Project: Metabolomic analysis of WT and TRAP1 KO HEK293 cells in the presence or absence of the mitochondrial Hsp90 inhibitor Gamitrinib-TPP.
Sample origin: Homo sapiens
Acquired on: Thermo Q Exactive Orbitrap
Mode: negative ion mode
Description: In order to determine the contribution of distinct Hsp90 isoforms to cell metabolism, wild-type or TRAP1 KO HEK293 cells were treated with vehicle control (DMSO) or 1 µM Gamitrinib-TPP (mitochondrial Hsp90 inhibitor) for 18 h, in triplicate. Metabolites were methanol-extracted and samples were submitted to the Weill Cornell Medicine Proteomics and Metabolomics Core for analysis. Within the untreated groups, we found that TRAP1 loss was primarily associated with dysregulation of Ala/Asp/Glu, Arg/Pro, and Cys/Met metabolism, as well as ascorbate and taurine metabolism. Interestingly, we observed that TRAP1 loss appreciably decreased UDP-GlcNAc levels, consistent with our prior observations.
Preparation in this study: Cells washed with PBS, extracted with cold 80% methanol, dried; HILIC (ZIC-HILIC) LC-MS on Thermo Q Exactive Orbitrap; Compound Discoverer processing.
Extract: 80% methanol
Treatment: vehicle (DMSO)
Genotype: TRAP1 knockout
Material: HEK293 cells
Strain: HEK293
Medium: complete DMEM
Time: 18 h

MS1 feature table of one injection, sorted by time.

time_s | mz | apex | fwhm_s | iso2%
1016 | 156.078 | 2.7e4 | 18 | -
1017 | 231.063 | 3.9e4 | 26 | -
1017 | 172.966 | 3.3e4 | 46 | -
1017 | 277.090 | 3.2e4 | 27 | -
1018 | 271.082 | 1.0e5 | 30 | -
1018 | 474.844 | 3.6e4 | 43 | -
1018 | 182.046 | 2.7e4 | 171 | -
1018 | 209.081 | 2.6e4 | 17 | -
1018 | 293.891 | 2.5e4 | 42 | -
1019 | 131.083 | 2.1e5 | 27 | -
1019 | 293.064 | 1.1e5 | 29 | -
1019 | 391.041 | 3.7e4 | 27 | -
1019 | 419.114 | 3.1e4 | 27 | -
1019 | 369.198 | 2.8e4 | 17 | -
1021 | 174.962 | 7.2e4 | 212 | -
1021 | 375.067 | 5.9e4 | 29 | -
1021 | 114.936 | 3.6e4 | 117 | -
1021 | 312.900 | 3.3e4 | 41 | -
1021 | 195.087 | 2.9e4 | 16 | -
1021 | 284.268 | 2.5e4 | 77 | -
1022 | 337.111 | 8.3e4 | 26 | -
1022 | 95.980 | 2.8e4 | 170 | -
1023 | 174.102 | 4.2e4 | 27 | -
1023 | 220.945 | 2.4e4 | 22 | -
1025 | 347.070 | 4.7e4 | 30 | -
1025 | 194.915 | 3.8e4 | 31 | -
1025 | 343.064 | 3.1e4 | 47 | -
1026 | 141.023 | 3.5e4 | 9 | -
1026 | 413.023 | 2.6e4 | 31 | -
1026 | 219.176 | 2.3e4 | 46 | -
1027 | 220.887 | 2.4e4 | 66 | -
1027 | 209.009 | 2.4e4 | 14 | -
1029 | 141.011 | 3.6e4 | 18 | -
1029 | 156.944 | 3.2e4 | 167 | -
1029 | 155.021 | 2.4e4 | 16 | -
1029 | 166.051 | 2.3e4 | 33 | -
1030 | 99.028 | 2.4e4 | 126 | -
1031 | 117.929 | 2.0e5 | 105 | -
1032 | 136.008 | 2.8e4 | 111 | -
1032 | 310.957 | 2.4e4 | 46 | -
1034 | 118.927 | 5.5e4 | 63 | -
1034 | 134.895 | 4.5e4 | 55 | -
1034 | 197.903 | 3.8e4 | 52 | -
1034 | 216.854 | 3.5e4 | 37 | -
1034 | 234.983 | 2.6e4 | 62 | -
1035 | 350.861 | 3.1e5 | 61 | 13
1035 | 196.904 | 3.1e5 | 80 | -
1035 | 274.881 | 1.5e5 | 61 | -
1035 | 428.838 | 6.2e4 | 26 | -
1035 | 141.023 | 3.9e4 | 9 | -
1035 | 164.957 | 2.4e4 | 20 | -
1038 | 114.934 | 1.0e5 | 58 | -
1039 | 196.910 | 1.0e5 | 61 | -
1039 | 141.012 | 3.7e4 | 10 | -
1040 | 356.898 | 3.6e4 | 30 | -
1040 | 141.023 | 3.5e4 | 8 | -
1040 | 119.039 | 3.0e4 | 39 | -
1042 | 162.031 | 2.4e4 | 33 | -
1044 | 364.027 | 1.4e5 | 16 | -
1044 | 424.049 | 5.6e4 | 14 | -
1044 | 196.062 | 3.0e4 | 21 | -
1044 | 505.967 | 2.8e4 | 16 | -
1044 | 380.001 | 2.7e4 | 13 | -
1044 | 112.024 | 2.3e4 | 54 | -
1046 | 462.004 | 1.1e5 | 17 | -
1046 | 358.019 | 6.7e4 | 16 | -
1046 | 334.969 | 4.8e4 | 21 | -
1046 | 164.036 | 3.0e4 | 250 | -
1046 | 501.017 | 3.0e4 | 14 | -
1047 | 240.052 | 2.9e5 | 17 | -
1047 | 419.988 | 1.7e5 | 13 | -
1047 | 110.025 | 1.7e5 | 321 | -
1047 | 483.986 | 9.7e4 | 13 | -
1047 | 418.040 | 5.9e4 | 14 | -
1047 | 446.030 | 5.7e4 | 14 | -
1047 | 386.009 | 5.1e4 | 17 | -
1047 | 408.891 | 4.7e4 | 84 | -
1047 | 80.018 | 4.5e4 | 16 | -
1047 | 380.030 | 4.0e4 | 10 | -
1047 | 216.052 | 4.0e4 | 20 | -
1047 | 423.040 | 3.4e4 | 17 | -
1047 | 468.011 | 3.1e4 | 13 | -
1047 | 284.041 | 3.1e4 | 17 | -
1047 | 129.970 | 2.7e4 | 134 | -
1047 | 140.047 | 2.4e4 | 116 | -
1048 | 424.036 | 1.3e5 | 17 | -
1048 | 440.022 | 9.8e4 | 16 | -
1048 | 194.897 | 5.1e4 | 77 | -
1048 | 141.011 | 4.5e4 | 42 | -
1048 | 641.138 | 3.5e4 | 8 | -
1048 | 176.895 | 3.3e4 | 59 | -
1048 | 173.009 | 2.7e4 | 31 | -
1050 | 502.014 | 1.1e5 | 22 | -
1050 | 270.889 | 8.8e4 | 55 | -
1050 | 320.078 | 7.3e4 | 16 | -
1050 | 155.021 | 2.5e4 | 12 | -
1051 | 172.062 | 4.1e4 | 42 | -
1051 | 139.051 | 3.4e4 | 314 | -
1051 | 124.052 | 2.6e4 | 59 | -
1051 | 185.155 | 2.6e4 | 31 | -
1051 | 103.004 | 2.6e4 | 91 | -
1051 | 71.014 | 2.5e4 | 150 | -
1052 | 149.061 | 2.7e4 | 199 | -
1052 | 156.042 | 2.5e4 | 42 | -
1052 | 160.062 | 2.3e4 | 67 | -
1053 | 150.056 | 2.5e4 | 132 | -
1056 | 244.986 | 2.4e4 | 54 | -
1057 | 220.945 | 2.5e4 | 25 | -
1057 | 370.881 | 2.5e4 | 16 | -
1060 | 254.961 | 1.4e5 | 158 | -
1060 | 336.965 | 5.1e4 | 112 | -
1060 | 314.928 | 4.7e4 | 91 | -
1060 | 430.836 | 3.4e4 | 16 | -
1060 | 172.966 | 3.1e4 | 17 | -
1060 | 197.895 | 3.0e4 | 73 | -
1061 | 292.892 | 1.3e5 | 90 | -
1063 | 234.976 | 1.1e5 | 95 | -
1065 | 204.971 | 6.5e4 | 162 | -
1065 | 352.938 | 2.4e4 | 53 | -
1067 | 142.996 | 5.9e4 | 249 | -
1068 | 438.913 | 2.3e4 | 48 | -
1069 | 492.654 | 4.5e4 | 12 | -
1071 | 364.961 | 9.1e4 | 117 | -
1073 | 278.932 | 5.3e4 | 247 | -
1073 | 356.910 | 2.9e4 | 147 | -
1073 | 162.031 | 2.4e4 | 11 | -
1075 | 155.009 | 3.3e4 | 37 | -
1075 | 172.965 | 3.0e4 | 13 | -
1075 | 89.027 | 2.3e4 | 21 | -
1076 | 360.935 | 3.6e4 | 115 | -
1077 | 151.061 | 4.8e4 | 419 | -
1077 | 332.899 | 3.6e4 | 77 | -
1077 | 154.997 | 3.1e4 | 276 | -
1077 | 372.971 | 3.1e4 | 28 | -
1077 | 430.836 | 3.0e4 | 66 | -
1077 | 416.876 | 2.5e4 | 74 | -
1077 | 238.994 | 2.4e4 | 63 | -
1079 | 141.012 | 4.5e4 | 54 | -
1079 | 313.931 | 2.3e4 | 34 | -
1080 | 196.976 | 9.1e4 | 17 | -
1081 | 234.983 | 2.3e4 | 94 | -
1082 | 161.036 | 2.4e4 | 143 | -
1084 | 235.913 | 5.1e4 | 63 | -
1084 | 135.031 | 3.4e4 | 17 | -
1084 | 125.044 | 2.5e4 | 138 | -
1084 | 280.958 | 2.5e4 | 48 | -
1085 | 119.039 | 2.4e4 | 25 | -
1086 | 408.879 | 5.5e4 | 65 | -
1086 | 159.041 | 2.3e4 | 58 | -
1088 | 194.897 | 2.5e4 | 12 | -
1090 | 412.863 | 2.9e4 | 119 | -
1090 | 119.039 | 2.6e4 | 44 | -
1092 | 141.023 | 4.0e4 | 15 | -
1092 | 120.020 | 3.3e4 | 57 | -
1092 | 155.008 | 3.1e4 | 32 | -
1092 | 98.044 | 2.5e4 | 54 | -
1093 | 172.965 | 3.0e4 | 16 | -
1094 | 311.902 | 5.9e4 | 86 | -
1096 | 330.902 | 3.1e5 | 81 | -
1096 | 390.869 | 5.2e4 | 71 | -
1096 | 426.890 | 5.2e4 | 70 | -
1096 | 446.965 | 4.1e4 | 92 | -
1096 | 294.880 | 2.8e4 | 65 | -
1096 | 312.823 | 2.8e4 | 62 | -
1096 | 220.945 | 2.6e4 | 63 | -
1097 | 348.912 | 1.2e5 | 75 | -
1097 | 338.897 | 4.9e4 | 153 | -
1097 | 265.148 | 3.1e4 | 183 | -
1097 | 196.971 | 2.9e4 | 58 | -
1098 | 186.518 | 5.0e4 | 58 | -
1098 | 313.891 | 4.6e4 | 70 | -
1098 | 136.949 | 2.3e4 | 65 | -
1100 | 254.921 | 7.0e4 | 75 | -
1100 | 76.970 | 3.3e4 | 112 | -
1100 | 252.486 | 2.7e4 | 8 | -
1101 | 145.087 | 3.2e4 | 255 | -
1101 | 254.883 | 2.9e4 | 91 | -
1102 | 329.925 | 3.0e4 | 100 | -
1104 | 186.934 | 4.6e4 | 83 | -
1104 | 494.867 | 3.7e4 | 96 | -
1104 | 512.877 | 3.3e4 | 103 | -
1104 | 119.032 | 2.3e4 | 56 | -
1105 | 312.892 | 2.7e5 | 74 | -
1105 | 340.924 | 5.3e4 | 119 | -
1105 | 418.902 | 4.1e4 | 112 | -
1105 | 239.078 | 2.4e4 | 29 | -
1105 | 124.052 | 2.3e4 | 5 | -
1106 | 222.028 | 6.2e4 | 121 | -
1106 | 258.921 | 5.2e4 | 163 | -
1106 | 111.031 | 2.3e4 | 86 | -
1108 | 214.981 | 1.2e5 | 147 | -
1108 | 335.903 | 6.4e4 | 122 | -
1108 | 430.874 | 5.1e4 | 111 | -
1108 | 141.012 | 4.3e4 | 45 | -
1108 | 172.952 | 3.5e4 | 19 | -
1108 | 442.873 | 2.7e4 | 107 | -
1109 | 336.899 | 2.4e5 | 142 | -
1109 | 253.924 | 1.1e5 | 82 | -
1109 | 216.013 | 2.5e4 | 75 | -
1110 | 237.125 | 7.9e4 | 250 | -
